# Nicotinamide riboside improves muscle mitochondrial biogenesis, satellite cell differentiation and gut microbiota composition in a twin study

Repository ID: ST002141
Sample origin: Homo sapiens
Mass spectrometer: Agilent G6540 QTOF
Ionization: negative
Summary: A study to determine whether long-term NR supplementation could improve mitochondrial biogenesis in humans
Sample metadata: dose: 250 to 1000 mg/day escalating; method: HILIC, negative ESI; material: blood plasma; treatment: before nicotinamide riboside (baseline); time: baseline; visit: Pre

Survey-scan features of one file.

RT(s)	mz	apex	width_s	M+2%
36	735.000	1.9e3	72	-
38	258.999	2.2e3	18	-
39	626.998	1.8e3	111	-
40	334.987	1.9e3	6	-
42	244.988	3.3e3	65	-
42	318.986	3.1e3	141	-
43	354.999	1.9e3	6	-
47	344.986	2.6e3	33	-
47	474.998	2.0e3	5	-
49	368.990	2.2e3	12	-
50	401.078	2.2e4	4	5
51	415.094	2.7e3	4	-
52	429.072	1.3e4	3	-
52	739.000	1.9e3	93	-
54	443.088	1.8e3	4	-
54	290.989	1.9e3	13	-
56	316.990	1.9e3	39	-
57	346.990	1.8e3	7	-
60	352.989	2.0e3	21	-
61	368.989	2.4e3	7	-
62	310.036	4.7e3	7	-
62	536.998	2.1e3	64	-
62	226.989	1.9e3	9	-
65	294.985	3.0e3	89	-
66	378.998	1.8e3	11	-
66	336.989	2.1e3	22	-
66	258.999	1.9e3	53	-
70	418.990	2.3e3	89	-
70	436.989	2.1e3	7	-
70	500.999	1.9e3	6	-
71	334.989	1.9e3	17	-
78	510.999	1.8e3	4	-
82	332.999	2.0e3	17	-
85	759.001	1.9e3	119	-
85	394.990	1.9e3	32	-
87	344.986	2.4e3	26	-
90	338.990	2.2e3	4	-
90	588.990	1.8e3	6	-
91	336.990	2.0e3	24	-
91	354.990	1.8e3	39	-
98	344.985	1.8e3	4	-
99	342.987	2.1e3	65	-
99	674.998	1.9e3	90	-
100	290.990	1.8e3	13	-
105	280.988	2.1e3	21	-
106	356.990	2.2e3	4	-
108	316.989	1.8e3	22	-
109	352.988	2.0e3	31	-
110	400.989	2.0e3	6	-
113	256.987	2.0e3	43	-
113	352.987	1.9e3	4	-
116	392.986	2.1e3	28	-
121	424.989	2.2e3	21	-
123	426.989	2.1e3	12	-
124	352.990	2.2e3	22	-
124	344.985	2.0e3	21	-
126	775.002	1.8e3	97	-
127	698.998	1.8e3	27	-
133	412.986	1.9e3	8	-
135	244.988	2.7e3	25	-
137	368.988	2.3e3	130	-
145	244.989	2.7e3	13	-
150	336.988	2.0e3	20	-
150	318.988	1.9e3	6	-
151	316.989	1.9e3	34	-
151	426.988	1.8e3	31	-
153	341.002	1.9e3	5	-
153	344.986	2.1e3	20	-
154	292.988	2.1e3	67	-
154	460.990	1.9e3	12	-
156	424.990	2.0e3	62	-
157	336.989	2.1e3	64	-
157	472.990	2.0e3	5	-
158	444.988	1.9e3	17	-
159	248.961	1.8e3	35	-
161	388.990	2.2e3	10	-
162	342.988	2.0e3	28	-
162	650.998	1.8e3	115	-
162	682.998	1.9e3	90	-
164	290.989	1.8e3	8	-
165	618.998	1.9e3	82	-
166	636.998	1.9e3	252	-
167	340.999	2.1e3	9	-
171	318.983	2.3e3	5	-
171	631.000	2.0e3	26	-
180	444.990	2.0e3	73	-
183	256.989	1.8e3	8	-
194	248.962	2.4e3	6	-
195	256.987	2.0e3	21	-
199	197.808	3.6e3	5	-
199	160.842	3.5e3	7	-
200	162.839	4.0e3	6	-
200	195.811	2.4e3	6	-
201	240.990	1.9e3	39	-
202	342.989	2.0e3	8	-
203	568.998	2.0e3	25	-
203	388.988	1.9e3	14	-
203	630.998	1.9e3	141	-
203	714.999	1.8e3	68	-
205	226.990	1.8e3	4	-
